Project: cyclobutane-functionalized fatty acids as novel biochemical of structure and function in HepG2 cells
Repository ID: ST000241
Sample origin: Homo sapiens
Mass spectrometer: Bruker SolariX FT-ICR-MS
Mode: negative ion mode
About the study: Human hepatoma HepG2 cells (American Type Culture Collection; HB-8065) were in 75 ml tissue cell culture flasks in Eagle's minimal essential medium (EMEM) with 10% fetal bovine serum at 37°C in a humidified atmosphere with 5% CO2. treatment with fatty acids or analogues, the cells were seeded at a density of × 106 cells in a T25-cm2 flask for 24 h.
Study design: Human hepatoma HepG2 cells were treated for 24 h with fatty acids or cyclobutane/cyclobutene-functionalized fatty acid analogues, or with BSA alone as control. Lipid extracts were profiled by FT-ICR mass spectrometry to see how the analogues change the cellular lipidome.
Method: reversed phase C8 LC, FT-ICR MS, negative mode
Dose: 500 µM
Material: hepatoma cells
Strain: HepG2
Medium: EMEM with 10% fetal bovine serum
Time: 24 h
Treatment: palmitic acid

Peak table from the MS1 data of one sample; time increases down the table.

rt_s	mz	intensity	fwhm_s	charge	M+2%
2801	767.525	7.6e4	4	-	-
2803	742.523	1.2e5	24	-	-
2810	844.511	1.2e5	15	-	-
2811	766.522	1.2e5	12	-	-
2813	778.531	8.0e4	6	-	-
2816	870.524	1.3e5	15	-	-
2820	805.561	1.2e5	32	-	-
2822	857.653	1.1e5	9	-	-
2824	742.523	1.1e5	18	-	-
2824	714.493	9.8e4	19	-	-
2848	749.566	8.2e4	13	-	-
2849	459.196	5.9e4	5	-	-
2849	857.654	1.2e5	8	-	-
2856	766.522	1.3e5	41	-	-
2860	805.562	8.8e4	8	-	-
2860	648.788	6.7e4	6	-	-
2864	1426.919	1.1e5	4	-	-
2866	459.196	8.4e4	12	-	-
2870	857.651	7.3e4	6	-	-
2875	830.559	8.7e4	11	-	-
2876	1425.916	9.8e4	8	-	-
2879	742.523	1.0e5	11	-	-
2879	766.522	9.1e4	14	-	-
2881	805.562	8.8e4	5	-	-
2883	740.507	8.4e4	7	-	-
2883	768.538	8.0e4	9	-	-
2885	981.097	8.5e4	6	-	-
2886	1401.913	9.4e4	17	-	-
2892	718.523	1.1e5	10	-	-
2892	830.560	1.0e5	20	-	-
2896	778.532	1.2e5	22	-	-
2898	844.511	1.2e5	27	-	-
2900	766.522	1.3e5	14	-	-
2901	1425.915	1.1e5	19	-	-
2904	855.572	1.2e5	7	-	-
2904	716.509	1.1e5	11	-	-
2906	857.653	1.3e5	9	-	-
2910	981.101	1.3e5	11	-	-
2912	827.084	1.3e5	142	-	-
2912	870.524	1.1e5	24	-	-
2919	716.509	1.3e5	30	-	-
2920	740.508	9.8e4	6	-	-
2921	1427.931	1.2e5	20	-	-
2926	870.523	8.8e4	4	-	-
2929	766.522	1.2e5	19	-	-
2933	714.493	8.2e4	5	-	-
2935	778.531	1.1e5	8	-	-
2935	805.560	9.8e4	21	-	-
2936	830.560	1.1e5	14	-	-
2944	671.068	1.3e5	14	-	-
2949	648.826	7.1e4	8	-	-
2951	857.653	8.5e4	13	-	-
2954	871.527	9.9e4	13	-	-
2955	716.508	1.2e5	4	-	-
2956	778.531	9.9e4	20	-	-
2957	766.522	1.1e5	13	-	-
2963	716.509	1.1e5	7	-	-
2963	833.590	8.0e4	11	-	-
2965	459.197	6.4e4	10	-	-
2966	1453.948	1.1e5	12	-	-
2966	805.561	9.8e4	32	-	-
2972	870.524	1.0e5	14	-	-
2973	844.511	1.2e5	16	-	-
2975	857.653	1.1e5	17	-	-
2977	714.492	1.3e5	11	-	-
2977	830.561	1.1e5	32	-	-
2979	718.524	1.1e5	26	-	-
2979	749.564	9.6e4	5	-	-
2983	716.508	1.2e5	39	-	-
2987	766.522	1.2e5	9	-	-
2987	819.531	1.1e5	12	-	-
2989	858.657	8.2e4	8	-	-
2994	870.524	1.0e5	10	-	-
2995	981.101	1.2e5	12	-	-
2995	1429.942	1.2e5	6	-	-
2996	844.511	1.0e5	4	-	-
2999	1453.942	1.1e5	5	-	-
3002	648.790	6.5e4	6	-	-
3003	778.532	1.2e5	10	-	-
3003	459.197	9.0e4	21	-	-
3004	749.566	8.5e4	10	-	-
3006	870.525	9.2e4	10	-	-
3016	718.524	9.9e4	10	-	-
3020	805.560	1.1e5	19	-	-
3020	870.523	9.9e4	12	-	-
3020	833.591	8.6e4	4	-	-
3021	1429.945	1.2e5	7	-	-
3021	857.652	1.2e5	28	-	-
3023	716.509	1.3e5	20	-	-
3023	766.522	8.7e4	8	-	-
3027	830.560	1.1e5	12	-	-
3028	459.196	9.6e4	22	-	-
3039	718.524	9.2e4	14	-	-
3043	649.615	6.4e4	5	-	-
3047	778.531	1.2e5	5	-	-
3059	747.550	9.1e4	6	-	-
3060	858.657	8.8e4	11	-	-
3062	766.522	1.2e5	15	-	-
3062	719.528	1.0e5	12	-	-
3064	804.541	1.2e5	5	-	-
3068	768.537	1.2e5	10	-	-
3070	845.514	1.4e5	22	-	-
3070	717.511	8.5e4	20	-	-
3071	714.493	1.1e5	4	-	-
3073	276.538	7.2e4	13	-	-
3074	938.509	1.3e5	6	-	-
3077	965.527	1.3e5	20	-	-
3077	267.531	9.4e4	46	-	-
3078	276.204	1.2e5	44	-	-
3078	802.561	1.2e5	18	-	-
3078	750.512	1.1e5	38	-	-
3079	834.593	1.1e5	21	-	-
3079	1006.490	9.6e4	8	-	-
3080	964.522	1.2e5	24	-	-
3080	829.580	8.3e4	10	-	-
3081	669.059	8.7e4	5	-	-
3082	806.592	1.3e5	29	-	-
3082	1032.505	8.8e4	8	-	-
3083	804.540	1.3e5	21	-	-
3083	258.858	9.0e4	44	-	-
3087	856.578	1.0e5	9	-	-
3088	816.556	1.1e5	37	-	-
3088	1010.523	6.9e4	10	-	-
3089	942.540	9.6e4	10	-	-
3092	268.875	7.9e4	44	-	-
3096	750.568	1.1e5	19	-	-
3098	803.609	9.9e4	21	-	-
3101	982.101	8.1e4	14	-	-
3102	856.576	8.7e4	7	-	-
3102	831.578	8.7e4	7	-	-
3121	272.006	8.9e4	7	-	-
3142	223.036	5.6e4	24	-	-
3217	981.099	1.2e5	6	-	-
3245	828.086	8.2e4	6	-	-
3273	981.099	9.2e4	5	-	-
3287	981.100	1.2e5	39	-	-
3302	223.036	5.5e4	14	-	-
3310	828.090	6.7e4	4	-	-
3320	223.036	5.3e4	13	-	-
3336	981.100	1.4e5	12	-	-
3358	223.036	6.2e4	10	-	-
3372	223.036	5.8e4	11	-	-
3375	981.100	1.1e5	13	-	-
3397	649.362	7.2e4	9	-	-
3404	648.878	6.9e4	5	-	-
3440	223.036	5.7e4	9	-	-
3447	981.102	1.2e5	8	-	-
3460	669.086	7.0e4	7	-	-
3509	981.100	1.3e5	18	-	-
3515	223.036	6.3e4	11	-	-
3526	981.101	1.1e5	9	-	-
3540	981.100	1.2e5	8	-	-
3550	223.036	5.6e4	7	-	-
3561	828.088	6.5e4	8	-	-
3562	223.036	5.4e4	4	-	-
3568	981.100	9.9e4	13	-	-
